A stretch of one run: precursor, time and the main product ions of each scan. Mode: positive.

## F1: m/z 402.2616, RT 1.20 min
strong (>30%): 402.2559 119.0859 133.0679
medium (5-30%): 251.1320 302.1630 385.2341 301.1713 385.1955 88.1142
weak (<5%): 297.9554 257.0056 135.0790 83.0540

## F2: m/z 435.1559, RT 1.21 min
strong (>30%): 435.1560
medium (5-30%): 374.9290

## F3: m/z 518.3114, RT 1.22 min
strong (>30%): 469.2582 119.0851
medium (5-30%): 415.2105 518.3095 357.2878 263.1265 397.2003 356.2849 427.2168 329.2607 327.2517 87.0821 501.2761 295.1102
weak (<5%): 335.1826 135.0799 355.2825 328.2481 129.0566 281.1364 155.1444

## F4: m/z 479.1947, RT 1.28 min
strong (>30%): 479.1942
medium (5-30%): 419.1883 273.0282 147.0243 420.2024 117.0103
weak (<5%): 127.0147 374.9662 273.0477 323.1830 358.9599 434.9227 243.0098 83.0513 298.9490 353.1767 256.9638 209.0552 418.9203 338.9648 195.0444 227.0724 211.0523 159.0790 234.9621 398.8942 358.9939 147.1166

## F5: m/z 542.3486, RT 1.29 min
strong (>30%): 542.3469 371.2257 88.1133
medium (5-30%): 525.1810 525.3975 133.0850 177.1108 501.1979 89.0614
weak (<5%): 221.1403 327.1988 482.1427 100.1151 469.1720 283.1790 177.1255 481.9832 482.1970 243.2399 133.0669 413.0596 231.0966 374.9567 337.0188 155.1711 525.1487

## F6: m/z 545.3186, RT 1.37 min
strong (>30%): 356.2891 545.3247 384.3153 355.2827
medium (5-30%): 59.0632 528.2878 113.0954 383.3166 327.2428 328.2482 114.0993 462.9582 155.1432 425.1368 384.2872 338.9677 328.2674
weak (<5%): 102.1253 95.0864 114.1083 355.3080 543.6031 528.3151 127.1142 114.1174

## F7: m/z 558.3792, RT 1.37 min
strong (>30%): 558.3757
medium (5-30%): 88.1155
weak (<5%): 369.3022

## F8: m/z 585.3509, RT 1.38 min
strong (>30%): 585.3527
medium (5-30%): 59.0624
weak (<5%): 113.0960 527.3021 465.0209 513.1786 171.1473 420.9516 59.0854 102.1291

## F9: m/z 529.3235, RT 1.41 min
strong (>30%): 529.3204 469.1619
medium (5-30%): 59.0643 425.1380 470.1844 427.1833 409.1664 487.1684
weak (<5%): 133.0910 443.1370 250.1646

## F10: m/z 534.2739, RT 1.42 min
strong (>30%): 88.1130 517.2071 517.2399 473.1839
medium (5-30%): 493.1028 361.0956 415.1417 417.1173 414.9459 165.0303 493.0816 256.9627 461.1816 422.2127 279.1089
weak (<5%): 223.0509 517.2756 461.1559 383.1920 377.0942 321.0275

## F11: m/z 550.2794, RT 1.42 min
strong (>30%): 550.2860 438.1952 533.2422 509.1004 119.0854
medium (5-30%): 509.1816 437.1866 533.2711 393.0843 533.2838 449.1497 265.1064 393.0989 477.2033
weak (<5%): 477.1370 469.2500

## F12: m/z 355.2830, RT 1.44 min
strong (>30%): 273.1812 221.1161 133.0670 159.1184 59.0641 127.1108 57.0725
medium (5-30%): 144.0970 119.0855 71.0882 87.0542 155.1562
weak (<5%): 105.0124

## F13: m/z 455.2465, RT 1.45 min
strong (>30%): 455.2471 119.0846 59.0637
medium (5-30%): 133.0643 414.2595
weak (<5%): 135.0847 129.0531 263.1249 397.2098 321.1592 171.1128 283.1802 117.0679 397.1907 59.0864 330.9357 133.0901 128.9561 284.1774 263.1371 159.1164

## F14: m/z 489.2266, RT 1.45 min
strong (>30%): 489.2239 328.2583 327.2507 59.0618
medium (5-30%): 120.0916 105.0706 366.8825 415.2118 356.2888
weak (<5%): 127.1133 119.0511 135.0855 127.1220 431.1611 119.0860 110.1028

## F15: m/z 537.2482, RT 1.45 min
strong (>30%): 537.2486 59.0640
medium (5-30%): 372.9444 437.1779 390.9418 478.2552 457.3578 387.2076
weak (<5%): 520.2410 133.0860 390.9723 149.0987

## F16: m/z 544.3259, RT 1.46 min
strong (>30%): 355.2848 383.3124
medium (5-30%): 113.0966 327.2592 527.2867 527.3041 425.1538 443.1603 155.1453 503.1707
weak (<5%): 484.2057 527.3909 57.0724 127.1126 95.0835

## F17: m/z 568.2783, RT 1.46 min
strong (>30%): 519.2255 465.1734 551.2590 568.2794 508.1584
medium (5-30%): 507.1515 387.1887 447.1665 433.1584 526.1648 487.2053 441.2503 433.1371 137.0975 371.1281 331.1225 551.3034 88.1153 465.2032 441.2271 519.2605
weak (<5%): 465.2145 331.1412 133.0853 119.0875 175.0118

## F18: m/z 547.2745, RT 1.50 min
strong (>30%): 547.2728
medium (5-30%): 383.1461 119.0860 59.0639 425.1544 530.3774 530.3611 133.0877 529.3785 445.1481 427.1444 487.1612
weak (<5%): 336.2600 133.0631 292.2325 401.1401 209.1153 297.1742 292.2461 59.0741 425.1850 291.2325 401.1524 89.0586 87.0497 505.1313 427.1677

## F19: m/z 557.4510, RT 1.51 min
strong (>30%): 557.4445
medium (5-30%): 372.2310 371.2289 540.4160 133.0865 59.0631
weak (<5%): 89.0608 177.1112 134.0875 327.2047 371.2614 354.2220 221.1352 328.2045 178.1148 284.1825 283.1675 496.9554 328.2163 497.3661 73.0655 178.1302 265.1612

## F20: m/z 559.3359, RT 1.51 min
strong (>30%): 559.3367 542.2072
medium (5-30%): 59.0624
weak (<5%): 542.2405 353.1847 486.1360 223.0468 374.2455 145.1338 397.2080 335.1963 469.2719 384.0362 373.2346 119.0838 440.0914 88.1109 335.1731 297.1195

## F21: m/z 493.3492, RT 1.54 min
strong (>30%): 493.3472
medium (5-30%): 327.2513 476.3055 349.2354
weak (<5%): 364.1716 420.2359 451.1582 431.0827 389.1332 360.2630 133.0840 127.1148

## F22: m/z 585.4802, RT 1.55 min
strong (>30%): 59.0635 113.0974
medium (5-30%): 171.1490 437.1995 473.2597 473.2804

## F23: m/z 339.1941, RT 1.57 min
strong (>30%): 189.1271 133.0657
medium (5-30%): 256.9646 158.9959 219.0192 98.9760
weak (<5%): 274.9749 321.2831 105.0733 339.1965 214.9498

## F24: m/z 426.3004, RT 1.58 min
strong (>30%): 426.3038 88.1126
medium (5-30%): 344.2003 278.9404
weak (<5%): 219.1194

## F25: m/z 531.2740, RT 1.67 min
strong (>30%): 531.2720
medium (5-30%): 119.0849 59.0626 397.2057 133.0600
weak (<5%): 133.0698 235.1429 120.0947 411.1917

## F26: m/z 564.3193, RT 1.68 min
strong (>30%): 564.3170 88.1135
medium (5-30%): 435.1701 547.2766 413.1969 547.2452 547.2239
weak (<5%): 491.1550 133.0640 229.0042 477.2246 523.1134 119.0853 279.1231 379.1183 279.1435 135.0815 129.0564

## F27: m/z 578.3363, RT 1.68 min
strong (>30%): 578.3427 102.1281
medium (5-30%): 119.0883
weak (<5%): 113.0989 436.1739 147.0516 437.1752

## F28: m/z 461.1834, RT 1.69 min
strong (>30%): 461.1845 433.1513 281.1817
medium (5-30%): 405.1322 405.1795 377.0917 271.1965 341.1903 401.1441 299.1981 321.0327 400.9435 359.1358
weak (<5%): 349.0560 300.2328 223.0456 57.0702

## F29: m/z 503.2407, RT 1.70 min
strong (>30%): 503.2381
medium (5-30%): 369.1810 119.0822 420.9702 421.2289 59.0626 181.0271 338.9715 370.2547 88.1109
weak (<5%): 105.0724

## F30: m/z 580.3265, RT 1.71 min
strong (>30%): 531.2737
medium (5-30%): 149.0952 539.1404 497.0903 119.0858 263.1281 580.3226 397.2033 133.0638
weak (<5%): 411.1788 563.2621 307.1268 563.3155 237.1773 307.1067 429.1752

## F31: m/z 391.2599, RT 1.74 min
strong (>30%): 149.0236
medium (5-30%): 356.2903 279.1608 167.0347 113.1351 71.0890
weak (<5%): 149.0953 329.0028 230.1836 331.1862 207.0985 57.0736 139.0140

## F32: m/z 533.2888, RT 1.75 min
strong (>30%): 119.0865 327.2702 328.2927 474.2765 133.0687 237.1686 533.2948
medium (5-30%): 474.2653 472.8962 414.9867 146.9808 473.1209 474.2545 88.1135 309.1221 120.0869 473.2668

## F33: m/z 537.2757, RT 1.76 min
strong (>30%): 537.2786
medium (5-30%): 437.1955 372.9416 59.0640 453.1849 389.2121 477.2158 386.9156 535.5708 229.0025 372.9672
weak (<5%): 214.9553 474.8939 303.1291 60.0745

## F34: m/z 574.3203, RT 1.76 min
strong (>30%): 557.2892 574.3210 119.0859
medium (5-30%): 421.2008 423.2130 271.1364 133.0646 539.2745 253.1236
weak (<5%): 289.1492 492.3500 269.1230 403.1947 275.1512 557.3312 171.0462 185.1034

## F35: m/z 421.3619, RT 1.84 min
strong (>30%): 421.3625 338.9695 256.9630 275.0114 59.0628
medium (5-30%): 257.0014 356.9751 361.0616 262.9776 240.9873 361.1747 321.1456 300.9958 274.9733 313.0023 214.9548 325.0344 361.1906 180.9787 256.9376 172.9433 360.9228 361.0266 326.0630 297.0100 169.0214 198.9592
weak (<5%): 326.0363

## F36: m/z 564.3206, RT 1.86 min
strong (>30%): 564.3178 88.1133 547.2665
medium (5-30%): 413.1944 279.1219 119.0864 435.1718 133.0650 477.2166
weak (<5%): 228.9994 235.1452 263.1210 296.0427 491.2282 237.1585 309.0584 129.0538 416.8994 251.1493 503.2991 465.2110 443.1594 413.2319 331.1504 111.0462 74.0965 100.1140 151.0727

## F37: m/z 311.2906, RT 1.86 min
strong (>30%): 311.2867 220.1750
medium (5-30%): 219.1734 135.0487 276.2013 161.0980
weak (<5%): 109.1025

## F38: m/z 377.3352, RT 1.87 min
strong (>30%): 256.9648 274.9780
medium (5-30%): 59.0639 317.0209 214.9496 98.9754 292.9837
weak (<5%): 257.9603 196.9174 316.9828 335.0286

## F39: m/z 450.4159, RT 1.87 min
strong (>30%): 433.1517 450.4178 88.1132
medium (5-30%): 433.2231 433.1750 346.0057 147.1279
weak (<5%): 59.0620

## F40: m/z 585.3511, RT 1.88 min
strong (>30%): 585.3500
medium (5-30%): 59.0627 171.1492 437.1909 113.0956 553.2559 473.2629
weak (<5%): 583.4246 95.0864 502.9771 481.1448 479.1655 419.1811

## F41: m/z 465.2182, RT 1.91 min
strong (>30%): 235.1481 331.1436
medium (5-30%): 220.1257 237.1633 281.1078 313.1330 259.0129 197.0716 119.0865 223.1469 299.1230 131.0877 167.0617
weak (<5%): 222.1429 213.0507 225.0688 207.1153 205.1012 209.1322 236.1691 234.1409 165.0434 208.1236 409.1153 339.0038

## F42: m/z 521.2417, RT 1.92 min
strong (>30%): 259.0125 510.3529 473.2647 465.1943 465.1741 184.0730 213.0543
medium (5-30%): 409.1153 327.2964 377.2587 512.8860 127.1238 476.3031 86.1003 112.9984 492.3488 117.0107 195.0404 349.2262 147.0187 327.2543 327.2722 109.1174
weak (<5%): 214.9538 155.1520

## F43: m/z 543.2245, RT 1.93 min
strong (>30%): 487.1629 543.2220
medium (5-30%): 280.9949
weak (<5%): 473.2567

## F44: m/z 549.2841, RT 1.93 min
strong (>30%): 549.2823
medium (5-30%): 437.1917 59.0630
weak (<5%): 532.2759 435.1744 493.2778 490.2383 120.0892 119.0842 412.1852 547.5277 493.2057 228.9978

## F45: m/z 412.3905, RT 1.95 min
strong (>30%): 59.0632 412.3885
weak (<5%): 88.1170

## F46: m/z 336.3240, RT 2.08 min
strong (>30%): 151.0965 301.2927 319.2932 149.0253 319.2806 319.3009 135.1152
medium (5-30%): 89.0847 319.3230 81.0698

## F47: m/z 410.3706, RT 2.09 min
strong (>30%): 410.3696 59.0636 375.2617
medium (5-30%): 59.0767 262.9875 150.0317 374.2959 59.0887

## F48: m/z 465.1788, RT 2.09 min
strong (>30%): 465.1812 259.0114 213.0538
medium (5-30%): 195.0417 83.0528 117.0123 165.0308 112.9993 409.1075 147.0181
weak (<5%): 147.0285 235.1462 421.0103

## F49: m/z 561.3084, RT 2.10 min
strong (>30%): 316.7997 59.0648 449.1949
medium (5-30%): 374.9679

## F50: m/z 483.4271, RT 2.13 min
strong (>30%): 283.1743 284.1778 466.3813 133.0849
medium (5-30%): 89.0604 177.1113 134.0899 178.1159 195.1229
weak (<5%): 90.0648 239.1490 240.1492

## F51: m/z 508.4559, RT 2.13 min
strong (>30%): 435.1579 491.2212 379.0969 434.1582 508.4551
medium (5-30%): 378.0957 88.1133 323.0376 322.0312 377.0897 337.1832 273.2121
weak (<5%): 225.0597 147.0185 433.1488 321.0306 280.1210 379.1690 335.1772 223.0520 336.1798 216.1465 224.0547 491.2820 490.2115 217.1618 435.2307

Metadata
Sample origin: Homo sapiens
Sample: clinical group: retinal detachment; method: positive mode; material: vitreous body
Title: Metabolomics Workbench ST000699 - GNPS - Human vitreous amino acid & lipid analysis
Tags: Metabolomics Workbench, ST000699, MS analysis
Repository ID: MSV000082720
